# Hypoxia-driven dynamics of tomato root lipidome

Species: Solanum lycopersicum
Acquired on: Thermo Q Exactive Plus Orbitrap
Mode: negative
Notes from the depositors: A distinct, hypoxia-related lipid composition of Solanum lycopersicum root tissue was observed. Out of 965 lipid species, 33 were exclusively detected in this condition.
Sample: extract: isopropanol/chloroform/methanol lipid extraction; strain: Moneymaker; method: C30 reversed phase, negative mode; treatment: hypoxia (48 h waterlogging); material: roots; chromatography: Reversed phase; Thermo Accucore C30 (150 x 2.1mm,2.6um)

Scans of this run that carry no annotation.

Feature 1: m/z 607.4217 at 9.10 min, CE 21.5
51.4788,30  51.8372,25  71.1947,100  71.1990,77  192.3867,24  211.4139,29

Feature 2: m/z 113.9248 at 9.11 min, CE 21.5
68.9942,84  69.9975,78  78.0936,2  79.9969,2  97.9297,12  113.9248,100

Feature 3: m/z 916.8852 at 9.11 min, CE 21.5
70.8906,61  481.4929,77  564.7747,75  796.1447,78  798.9329,100

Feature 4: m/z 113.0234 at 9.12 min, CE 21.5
68.9942,100

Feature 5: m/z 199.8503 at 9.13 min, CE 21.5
50.1148,3  50.1170,3  52.4165,3  53.5132,3  71.1915,5  71.1961,14  75.0900,3  80.7719,3  99.9244,8  113.6586,3  199.8501,100

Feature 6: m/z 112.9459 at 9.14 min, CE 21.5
59.0488,1  68.9942,100

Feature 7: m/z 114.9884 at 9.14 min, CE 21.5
68.9941,30  97.9298,11  99.9243,100  114.9887,3

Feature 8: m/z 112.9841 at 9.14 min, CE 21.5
68.9942,100  112.9841,10

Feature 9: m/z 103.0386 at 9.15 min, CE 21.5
57.0330,100  59.0485,27  76.0682,16  100.9245,40  103.0385,49

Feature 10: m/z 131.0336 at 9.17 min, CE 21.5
87.0435,37  99.9242,62  113.0222,12  113.9248,100  131.0335,19

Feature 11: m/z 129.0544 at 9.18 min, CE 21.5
61.0890,62  83.1159,60  85.0280,69  99.9241,87  103.9389,58  129.0544,100

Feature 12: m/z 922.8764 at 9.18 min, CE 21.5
76.9534,81  79.0185,73  92.8885,67  124.9936,69  431.4699,100

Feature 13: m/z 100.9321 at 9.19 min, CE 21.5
54.0663,1  54.9818,1  100.9321,100

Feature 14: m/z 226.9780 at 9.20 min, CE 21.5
53.0099,2  68.9941,4  70.8904,11  79.0005,2  112.9842,100

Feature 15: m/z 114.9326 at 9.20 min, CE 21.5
54.0689,3  68.9942,29  97.9298,13  99.9242,70  114.9327,100

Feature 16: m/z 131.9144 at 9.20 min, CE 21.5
52.9982,2  74.9659,1  99.9243,15  100.9318,5  115.9193,100

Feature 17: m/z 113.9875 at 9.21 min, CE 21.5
66.0451,3  68.9942,100  69.9975,89  91.8698,3  97.9298,12  113.9873,19

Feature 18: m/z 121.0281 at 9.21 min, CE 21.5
63.9206,2  68.9775,42  84.0084,1  88.8836,1  94.0279,2  112.0839,1  121.0281,100

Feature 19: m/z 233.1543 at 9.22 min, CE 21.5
83.0485,2  96.8747,1  200.0576,1  233.1542,100

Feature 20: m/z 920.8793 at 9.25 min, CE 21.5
118.8346,42  140.9502,39  144.1801,41  278.7184,39  726.9779,59  728.9736,93  764.9488,69  802.9227,100

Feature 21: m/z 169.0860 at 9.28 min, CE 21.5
71.0486,9  125.0957,100  134.0782,5  169.0862,36

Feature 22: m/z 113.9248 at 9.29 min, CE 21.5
50.9145,2  59.0486,2  68.0926,2  68.9942,76  69.9976,68  85.9836,2  97.9297,8  113.9248,100

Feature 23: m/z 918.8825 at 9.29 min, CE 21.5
102.1380,58  246.9156,52  491.3952,57  614.0790,64  616.3950,60  724.9682,63  728.9693,71  762.9504,97  800.9217,100

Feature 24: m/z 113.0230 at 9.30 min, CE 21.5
59.0486,1  68.9942,100  70.4862,1

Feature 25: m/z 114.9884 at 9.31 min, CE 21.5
68.9942,46  70.8866,29  74.8952,4  81.0215,5  97.9298,9  99.9242,100  100.9759,4  114.9882,6

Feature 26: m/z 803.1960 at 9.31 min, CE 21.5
67.9691,5  70.9279,31  70.9310,9  91.0205,31  165.0398,100  223.0275,50  239.0597,61  297.0459,7  453.7466,5  516.3837,7  589.4631,6  595.0427,7  646.0311,6  655.9587,7

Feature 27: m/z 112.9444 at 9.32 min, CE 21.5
68.9942,100

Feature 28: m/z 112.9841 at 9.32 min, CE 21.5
59.0486,1  68.9942,100  112.9841,11

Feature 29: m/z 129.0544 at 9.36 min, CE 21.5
58.9118,42  77.6876,55  95.5457,45  97.2687,100  121.0980,42

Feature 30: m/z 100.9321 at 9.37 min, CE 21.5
54.1106,1  54.2987,1  54.5727,1  67.7809,1  71.1957,7  72.6162,2  75.7546,1  100.9321,100

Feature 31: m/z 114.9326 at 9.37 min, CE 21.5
68.9943,45  97.9293,6  99.9242,55  114.9327,100

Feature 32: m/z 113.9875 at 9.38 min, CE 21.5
51.0173,4  68.9942,100  69.9975,86  81.9524,4  97.9298,11  113.9873,16

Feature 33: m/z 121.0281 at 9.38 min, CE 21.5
54.8252,2  60.2097,2  63.5556,2  66.5728,2  71.1944,8  72.0905,2  94.0278,2  121.0281,100

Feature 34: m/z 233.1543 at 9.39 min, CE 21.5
83.0485,2  139.8303,1  152.1026,1  220.1399,2  233.1542,100

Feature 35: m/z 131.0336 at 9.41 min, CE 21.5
87.0437,58  99.9242,54  102.0251,15  113.9250,100  131.0334,21

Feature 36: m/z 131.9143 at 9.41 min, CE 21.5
80.9637,2  99.9242,11  100.9320,5  115.9193,100

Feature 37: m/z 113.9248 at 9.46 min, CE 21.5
68.9941,88  69.9975,86  70.8854,23  84.8829,4  97.9295,11  113.9248,100

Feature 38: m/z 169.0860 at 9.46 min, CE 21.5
69.0621,5  71.0482,5  97.0645,8  125.0959,100  169.0855,38

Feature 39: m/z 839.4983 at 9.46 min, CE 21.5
59.9037,3  172.8210,3  224.8481,3  228.8296,2  839.5019,100

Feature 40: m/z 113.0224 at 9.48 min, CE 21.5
59.0487,1  68.9942,100
